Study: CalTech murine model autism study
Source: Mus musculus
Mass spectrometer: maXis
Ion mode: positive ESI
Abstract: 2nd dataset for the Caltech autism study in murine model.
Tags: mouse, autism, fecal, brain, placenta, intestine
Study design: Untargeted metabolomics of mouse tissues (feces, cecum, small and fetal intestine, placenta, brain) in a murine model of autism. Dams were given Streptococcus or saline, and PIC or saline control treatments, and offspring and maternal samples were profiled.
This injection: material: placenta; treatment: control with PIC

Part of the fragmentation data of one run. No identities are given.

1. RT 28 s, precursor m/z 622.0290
- large [above 30% of base peak]: 622.029
- medium [10-30%]: 540.005
- small [below 10%]: 244.922, 247.940, 245.944, 455.987, 393.978, 291.936, 274.937, 331.942, 415.990, 542.012, 228.918, 475.994, 558.013, 226.972, 555.827, 329.927, 253.941, 311.950, 228.972, 280.941

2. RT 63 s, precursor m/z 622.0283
- large [above 30% of base peak]: 622.028
- medium [10-30%]: 540.015
- small [below 10%]: 289.941, 558.012, 331.953, 309.954, 311.937, 529.916, 290.922, 416.967, 245.935, 269.096, 290.875, 584.150, 268.958, 288.935, 372.046, 438.102, 137.040, 247.929, 276.140, 320.969

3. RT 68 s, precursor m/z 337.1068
- large [above 30% of base peak]: 337.108
- medium [10-30%]: 311.192, 244.960, 228.112, 335.252
- small [below 10%]: 111.119, 166.083, 335.125, 142.997, 126.011, 211.005, 240.053, 267.178, 217.953, 223.988

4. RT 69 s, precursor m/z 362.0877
- large [above 30% of base peak]: 136.062, 362.088
- medium [10-30%]: 97.027
- small [below 10%]: 296.990, 319.182, 268.118, 197.013, 229.037, 238.140, 250.095, 138.083, 176.946, 337.214, 239.013, 285.884, 202.963, 218.859, 142.929, 265.094, 332.219, 214.074, 289.990

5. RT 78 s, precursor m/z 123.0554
- large [above 30% of base peak]: 123.056
- medium [10-30%]: 106.075

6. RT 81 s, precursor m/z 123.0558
- large [above 30% of base peak]: 123.055
- medium [10-30%]: 88.024

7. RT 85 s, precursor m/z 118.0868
- large [above 30% of base peak]: 118.087
- medium [10-30%]: 117.979
- small [below 10%]: 116.970, 117.012

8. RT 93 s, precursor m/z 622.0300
- large [above 30% of base peak]: 622.029
- medium [10-30%]: 540.009, 476.011
- small [below 10%]: 246.918, 258.138, 245.938, 287.941, 229.918, 289.944, 309.953, 331.959, 371.965, 243.951, 415.971, 416.269, 265.937, 276.144, 376.090, 326.103, 619.240, 267.958, 395.045

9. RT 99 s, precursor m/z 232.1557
- large [above 30% of base peak]: 232.153, 85.030
- medium [10-30%]: 179.968
- small [below 10%]: 209.040, 174.048, 162.971, 228.962, 157.992, 173.086, 186.155, 208.972, 227.965, 209.974

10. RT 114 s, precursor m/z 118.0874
- large [above 30% of base peak]: 118.087
- small [below 10%]: 75.955

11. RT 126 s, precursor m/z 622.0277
- large [above 30% of base peak]: 622.029
- medium [10-30%]: 415.973
- small [below 10%]: 393.972, 539.995, 477.991, 458.948, 274.945, 445.337, 309.955, 427.038, 508.190, 314.077, 558.036, 316.951, 558.005, 289.943, 333.962, 439.052, 547.059, 337.108, 189.861, 353.957

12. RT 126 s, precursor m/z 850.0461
- large [above 30% of base peak]: 808.001, 850.044
- medium [10-30%]: 809.003, 629.466, 730.901, 693.999, 807.934, 544.322, 600.453, 256.962
- small [below 10%]: 669.043, 747.633, 487.989, 483.933, 492.963, 319.931, 257.937, 674.856, 257.986, 313.928, 667.381, 671.401

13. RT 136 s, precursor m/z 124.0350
- large [above 30% of base peak]: 106.014, 84.957

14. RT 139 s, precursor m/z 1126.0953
- large [above 30% of base peak]: 205.098, 188.071, 922.015
- medium [10-30%]: 189.076, 923.016, 206.103
- small [below 10%]: 159.093, 454.930, 921.841, 922.956, 144.080, 807.469, 921.956, 677.958, 310.752, 289.893, 295.935, 146.063, 256.967, 617.477, 996.404, 662.469

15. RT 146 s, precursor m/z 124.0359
- large [above 30% of base peak]: 122.023

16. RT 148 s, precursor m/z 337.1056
- large [above 30% of base peak]: 337.108
- medium [10-30%]: 210.927, 228.990, 238.048, 222.045, 238.993
- small [below 10%]: 110.072, 275.078, 129.101, 170.064, 335.353, 191.114, 290.003, 323.236, 330.727

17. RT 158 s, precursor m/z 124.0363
- large [above 30% of base peak]: 84.958, 120.981

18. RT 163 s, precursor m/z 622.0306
- large [above 30% of base peak]: 622.029
- medium [10-30%]: 540.013
- small [below 10%]: 497.242, 331.959, 351.959, 477.986, 543.903, 425.971, 516.441, 602.024, 243.956, 245.936, 460.006, 524.016, 613.152, 313.158, 190.975, 270.945, 289.943, 238.978, 413.979, 449.212

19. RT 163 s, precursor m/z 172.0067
- large [above 30% of base peak]: 172.007
- medium [10-30%]: 84.959, 143.998, 153.994, 102.972, 109.067
- small [below 10%]: 121.017, 150.015, 138.040, 167.026, 105.031

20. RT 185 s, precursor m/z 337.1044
- large [above 30% of base peak]: 337.106
- medium [10-30%]: 192.914, 325.664, 274.994, 331.821, 195.087, 99.987, 151.062, 191.991, 317.122, 217.097, 209.959, 248.050
- small [below 10%]: 151.092, 298.184, 141.101, 297.972, 335.123, 159.092, 298.966, 313.216, 86.098

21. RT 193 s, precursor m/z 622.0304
- large [above 30% of base peak]: 622.028, 540.006
- medium [10-30%]: 393.973
- small [below 10%]: 476.002, 352.939, 618.599, 267.948, 460.957, 539.705, 329.948, 258.110, 484.108, 503.888, 184.072, 553.637, 517.454, 254.145, 356.949, 393.193, 580.740, 152.977, 413.972

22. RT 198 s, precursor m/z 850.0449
- large [above 30% of base peak]: 807.997, 850.040
- medium [10-30%]: 319.927, 808.979, 655.993
- small [below 10%]: 139.085, 256.008, 794.300, 154.992, 286.009, 431.950, 782.766, 846.762, 428.918, 445.191, 599.517, 760.976, 161.070, 245.909, 263.091, 563.959, 742.261

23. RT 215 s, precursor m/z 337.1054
- large [above 30% of base peak]: 337.110
- medium [10-30%]: 255.996, 293.718
- small [below 10%]: 203.094, 331.216, 184.026, 231.057, 266.949, 276.921, 286.124, 294.966, 300.156, 170.859, 261.054, 267.190, 260.199, 228.104, 256.985, 144.966, 323.074, 174.194, 298.111

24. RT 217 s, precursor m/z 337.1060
- large [above 30% of base peak]: 337.105
- medium [10-30%]: 225.084, 84.088, 319.290, 146.100, 310.199, 158.928, 141.100, 120.081, 164.987, 313.089, 156.067, 191.024, 244.954, 198.091
- small [below 10%]: 198.127, 237.033, 307.150, 204.082, 167.094, 177.103, 200.969

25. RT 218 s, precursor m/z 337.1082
- large [above 30% of base peak]: 337.106
- medium [10-30%]: 331.149, 311.988, 169.099, 280.172, 284.135
- small [below 10%]: 302.124, 310.107, 123.980, 318.058, 86.076, 255.019, 247.093, 256.001, 308.762, 267.077, 320.112, 147.034, 319.168, 208.966, 239.185, 285.132

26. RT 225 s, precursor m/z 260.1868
- large [above 30% of base peak]: 260.184, 85.029
- medium [10-30%]: 239.055, 201.112, 223.048, 220.022, 239.001, 118.033, 132.014, 199.121
- small [below 10%]: 208.088, 131.005, 186.988, 167.089, 189.060, 159.000, 227.036

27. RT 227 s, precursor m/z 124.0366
- large [above 30% of base peak]: 80.056, 102.969, 79.059

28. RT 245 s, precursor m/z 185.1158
- large [above 30% of base peak]: 102.091, 152.995, 159.971, 178.995, 163.010, 181.950, 181.125, 105.984, 163.119, 149.012, 162.099, 128.060, 167.050

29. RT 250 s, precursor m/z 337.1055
- large [above 30% of base peak]: 337.104
- medium [10-30%]: 304.751, 186.929, 194.055, 219.078, 258.022, 242.985
- small [below 10%]: 82.023, 137.022, 243.181, 150.135, 321.016, 264.910, 263.147, 282.894, 296.984, 306.164, 149.011, 316.995, 319.048, 319.290, 244.043

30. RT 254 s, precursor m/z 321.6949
- large [above 30% of base peak]: 126.023
- medium [10-30%]: 269.188, 279.747, 270.002, 135.080, 248.002, 224.937, 259.173, 162.055
- small [below 10%]: 126.990, 127.023, 209.035, 223.152, 263.174, 183.116, 240.845, 142.020, 164.046, 223.049, 246.960, 277.094, 310.935

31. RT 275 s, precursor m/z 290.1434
- large [above 30% of base peak]: 290.143
- medium [10-30%]: 273.122
- small [below 10%]: 131.990, 85.101, 212.114, 177.076, 154.129, 177.093, 137.094, 93.072, 189.009, 136.086, 192.056, 223.127, 229.082, 208.103, 140.067, 280.113, 81.072, 84.960, 141.075, 133.016

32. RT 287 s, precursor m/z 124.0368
- large [above 30% of base peak]: 80.052, 95.010
- medium [10-30%]: 99.076

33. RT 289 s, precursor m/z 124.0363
- large [above 30% of base peak]: 84.960, 96.046, 100.027, 88.034

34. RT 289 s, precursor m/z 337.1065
- large [above 30% of base peak]: 337.106
- medium [10-30%]: 123.086, 331.807, 263.010, 192.032, 272.034, 290.032
- small [below 10%]: 156.077, 238.983, 275.046, 293.887, 106.048, 331.155, 335.282, 266.929, 270.979, 335.223, 251.966, 261.022, 257.172

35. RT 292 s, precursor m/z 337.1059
- large [above 30% of base peak]: 337.105
- medium [10-30%]: 226.996, 287.118, 311.193, 247.014
- small [below 10%]: 334.149, 186.100, 273.115, 152.064, 316.131, 260.087, 268.034, 311.031, 315.204, 335.134, 266.966, 299.195, 178.937, 237.194, 295.011

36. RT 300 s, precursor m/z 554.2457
- large [above 30% of base peak]: 554.248
- medium [10-30%]: 536.239, 518.226
- small [below 10%]: 537.235, 519.224, 500.211, 240.993, 184.075, 501.218, 538.235, 148.006, 477.253, 494.215, 476.215, 539.288, 524.235, 287.031, 527.004, 518.335, 374.135, 539.232, 550.984

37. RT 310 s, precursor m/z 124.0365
- large [above 30% of base peak]: 80.048, 106.029, 110.975, 84.961

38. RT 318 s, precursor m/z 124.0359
- large [above 30% of base peak]: 124.037
- medium [10-30%]: 121.034, 102.970

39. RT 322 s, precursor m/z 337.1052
- large [above 30% of base peak]: 337.106
- medium [10-30%]: 193.003, 281.046, 291.097, 278.992, 293.127, 157.014
- small [below 10%]: 105.067, 161.136, 128.988, 197.126, 227.025, 265.959, 304.200, 217.004, 335.243, 121.165, 153.099, 141.103, 199.056

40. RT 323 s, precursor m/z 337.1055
- large [above 30% of base peak]: 337.107
- small [below 10%]: 135.006, 251.047, 276.951, 192.970, 277.069, 226.070, 250.112, 315.155, 85.031, 283.089, 310.962, 318.310, 286.009, 335.111, 327.061, 331.222, 327.130, 201.980, 167.025, 221.017, 265.082

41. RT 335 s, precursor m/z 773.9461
- large [above 30% of base peak]: 462.268, 337.252, 516.301
- medium [10-30%]: 498.294, 480.282, 463.274, 208.062, 499.293, 517.300, 338.257
- small [below 10%]: 319.240, 464.269, 120.083, 209.133, 481.272, 126.022, 227.142, 199.144, 185.132, 482.278, 518.314, 183.147

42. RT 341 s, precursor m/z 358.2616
- large [above 30% of base peak]: 358.257, 85.029
- medium [10-30%]: 356.186, 187.934, 136.948, 194.096, 356.285, 188.001, 287.260
- small [below 10%]: 171.068, 325.665, 312.135, 81.066, 147.039, 215.065, 285.058, 187.145, 255.125, 117.064, 241.092, 310.988, 128.060

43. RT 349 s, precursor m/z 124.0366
- large [above 30% of base peak]: 80.052

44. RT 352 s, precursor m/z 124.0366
- large [above 30% of base peak]: 124.040
- medium [10-30%]: 81.056, 100.023

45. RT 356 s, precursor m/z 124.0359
- large [above 30% of base peak]: 80.050, 78.034, 84.960, 113.965

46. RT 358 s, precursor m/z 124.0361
- large [above 30% of base peak]: 108.046, 80.047

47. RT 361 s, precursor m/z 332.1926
- large [above 30% of base peak]: 332.191
- medium [10-30%]: 132.012, 149.063, 154.122, 276.118, 258.116, 213.099, 212.123, 202.000, 223.972, 212.095
- small [below 10%]: 213.115, 230.124, 155.131, 177.982, 233.130, 281.073, 209.029, 298.991, 316.257, 173.117, 136.953

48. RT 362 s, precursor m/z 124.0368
- large [above 30% of base peak]: 124.041
- medium [10-30%]: 84.963

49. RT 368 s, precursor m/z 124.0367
- large [above 30% of base peak]: 115.941, 96.044, 82.929

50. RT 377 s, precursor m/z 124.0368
- large [above 30% of base peak]: 110.036

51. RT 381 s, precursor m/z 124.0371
- large [above 30% of base peak]: 124.039, 84.961
- medium [10-30%]: 80.050, 102.969

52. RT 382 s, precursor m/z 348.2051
- large [above 30% of base peak]: 113.060
- medium [10-30%]: 114.064, 231.014
- small [below 10%]: 157.125, 177.944, 220.891, 185.002, 199.037, 201.129, 174.955, 252.240, 193.100, 327.000, 120.059, 202.950, 232.963, 236.952, 326.012, 331.183, 167.046, 179.085, 304.090

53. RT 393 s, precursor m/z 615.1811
- large [above 30% of base peak]: 615.181
- medium [10-30%]: 497.150
- small [below 10%]: 557.166, 556.169, 481.114, 595.254, 157.102, 408.916, 191.159, 149.015, 523.493, 344.127, 248.056, 304.078, 482.920, 95.081, 116.921, 416.892, 527.022, 612.254, 185.011, 287.156

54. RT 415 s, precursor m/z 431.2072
- large [above 30% of base peak]: 133.067, 297.135, 429.279
- medium [10-30%]: 134.068
- small [below 10%]: 429.216, 129.053, 111.038, 177.951, 298.137, 318.988, 366.910, 103.056, 133.090, 250.937, 419.211, 428.312, 170.100, 355.049, 388.125, 151.075, 213.163, 251.125

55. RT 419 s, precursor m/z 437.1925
- large [above 30% of base peak]: 437.190
- medium [10-30%]: 360.160, 395.022
- small [below 10%]: 210.144, 320.901, 262.906, 292.960, 149.099, 212.093, 169.982, 260.829, 391.041, 399.306, 353.157, 354.978, 360.253, 196.148, 269.142, 326.986, 425.025, 223.135, 145.086

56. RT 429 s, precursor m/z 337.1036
- large [above 30% of base peak]: 337.100
- medium [10-30%]: 250.921, 288.100, 302.142, 335.219, 313.204, 273.086, 95.087, 205.192, 305.055, 169.047, 256.050, 331.215
- small [below 10%]: 181.008, 303.192, 207.956, 246.906, 190.965, 321.987, 260.928, 317.103, 265.131

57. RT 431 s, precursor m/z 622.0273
- large [above 30% of base peak]: 622.027
- medium [10-30%]: 619.180, 499.148, 619.411
- small [below 10%]: 618.188, 437.186, 333.952, 500.159, 287.953, 290.926, 620.416, 455.987, 351.954, 445.944, 540.016, 171.145, 559.172, 146.002, 349.329, 250.004, 604.808, 360.920

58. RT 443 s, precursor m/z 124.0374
- large [above 30% of base peak]: 124.039, 122.011

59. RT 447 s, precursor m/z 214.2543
- large [above 30% of base peak]: 214.252
- medium [10-30%]: 143.996, 146.998, 197.158
- small [below 10%]: 173.933, 131.930, 175.950, 150.137, 207.002, 133.931, 195.175, 206.143

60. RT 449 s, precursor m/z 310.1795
- large [above 30% of base peak]: 310.177
- medium [10-30%]: 289.067, 264.021
- small [below 10%]: 267.203, 118.002, 173.126, 193.129, 197.056, 270.864, 178.978, 253.168, 231.019, 288.681, 121.025, 161.023, 266.285, 306.060, 135.007, 183.995, 211.169, 124.018, 248.880

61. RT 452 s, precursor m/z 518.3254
- large [above 30% of base peak]: 184.074, 518.322
- medium [10-30%]: 516.307
- small [below 10%]: 125.003, 106.047, 500.313, 88.038, 104.108, 459.228, 146.979, 371.053, 185.071, 507.488, 365.089, 243.213, 474.765, 252.232, 444.990, 163.150, 194.019, 489.201, 85.103

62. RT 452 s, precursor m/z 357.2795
- large [above 30% of base peak]: 357.277
- medium [10-30%]: 263.207, 161.133, 326.690, 247.169, 287.113, 341.261, 135.117, 162.138, 261.189, 221.163, 267.209, 278.949, 243.170, 263.724, 299.010, 95.085, 215.184, 321.270, 270.950, 163.079, 173.088

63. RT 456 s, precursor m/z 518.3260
- large [above 30% of base peak]: 518.322, 184.074
- medium [10-30%]: 104.107, 125.000
- small [below 10%]: 500.313, 516.302, 312.111, 349.091, 335.258, 425.086, 86.090, 480.253, 105.111, 267.019, 97.056, 131.082, 259.125, 275.109, 474.980, 147.083, 126.002, 467.065
